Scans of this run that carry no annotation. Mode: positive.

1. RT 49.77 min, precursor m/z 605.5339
major [30-100%]: 266.2803; 265.2718; 322.3545; 267.2731; 321.3293 | moderate [5-30%]: 323.3961; 248.2809; 531.6541; 247.1356; 549.6867

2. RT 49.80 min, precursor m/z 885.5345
major [30-100%]: 283.0151 | moderate [5-30%]: 603.5261; 184.0708; 265.0047; 203.0497 | minor [0-5%]: 95.0844; 109.0998; 121.0995; 265.2492; 135.1151

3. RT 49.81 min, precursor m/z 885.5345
major [30-100%]: 282.9444; 625.5411; 603.5462 | moderate [5-30%]: 643.6364 | minor [0-5%]: 264.9857

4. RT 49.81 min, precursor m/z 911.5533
major [30-100%]: 911.5572; 367.2583; 341.3006; 283.0149; 184.0707; 651.5223; 311.2329 | moderate [5-30%]: 293.2223; 284.0179; 285.0195

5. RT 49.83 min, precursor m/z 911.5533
major [30-100%]: 651.5886 | moderate [5-30%]: 341.3076; 650.7246; 367.3051; 683.4181; 893.7727; 282.9568 | minor [0-5%]: 657.4644; 269.2860; 669.4852

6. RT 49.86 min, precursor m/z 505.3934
major [30-100%]: 487.3368; 488.3423 | moderate [5-30%]: 281.1461; 445.4666; 337.1794; 447.1381; 496.5203; 418.4229; 435.4334; 449.8170

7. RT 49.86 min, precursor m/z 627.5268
major [30-100%]: 339.2847; 627.5256; 95.0844; 121.0997; 341.3008; 109.0998; 93.0688; 107.0842; 135.1151 | moderate [5-30%]: 97.1000

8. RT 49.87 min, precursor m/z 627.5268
major [30-100%]: 339.2564; 341.3739 | moderate [5-30%]: 345.3724 | minor [0-5%]: 205.1918; 395.3992; 393.3829; 553.6234; 461.4959

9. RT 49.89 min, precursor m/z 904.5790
major [30-100%]: 886.7301; 887.6803; 644.5118; 845.7587; 645.7059; 385.3439 | moderate [5-30%]: 397.0142; 844.6384; 800.7874; 353.0383

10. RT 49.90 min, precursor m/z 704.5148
major [30-100%]: 184.0500 | moderate [5-30%]: 185.1832; 537.5306; 684.4451; 518.4205; 332.2527; 364.8221; 492.7386; 687.7308; 659.6234

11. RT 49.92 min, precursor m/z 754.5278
major [30-100%]: 183.9420; 694.5540 | moderate [5-30%]: 695.5527; 696.4775; 184.9933; 570.4656; 549.4078; 613.6989; 657.6655; 737.5797

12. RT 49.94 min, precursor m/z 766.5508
major [30-100%]: 625.5377; 749.5610; 184.0015; 748.6823 | moderate [5-30%]: 577.6085; 707.6909; 375.2502; 403.3389; 583.3483; 463.4319

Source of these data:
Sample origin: Homo sapiens
Instrument: LTQ Orbitrap Velos
Sample: material: cultured lung cells, lipid extract; time: 7 h; treatment: mock infection; strain: Calu-3; method: lipidomics LC-MS/MS, positive mode, C18 column, LTQ Orbitrap Velos; extract: MPLEx chloroform/methanol, organic phase (lipids)
Dataset: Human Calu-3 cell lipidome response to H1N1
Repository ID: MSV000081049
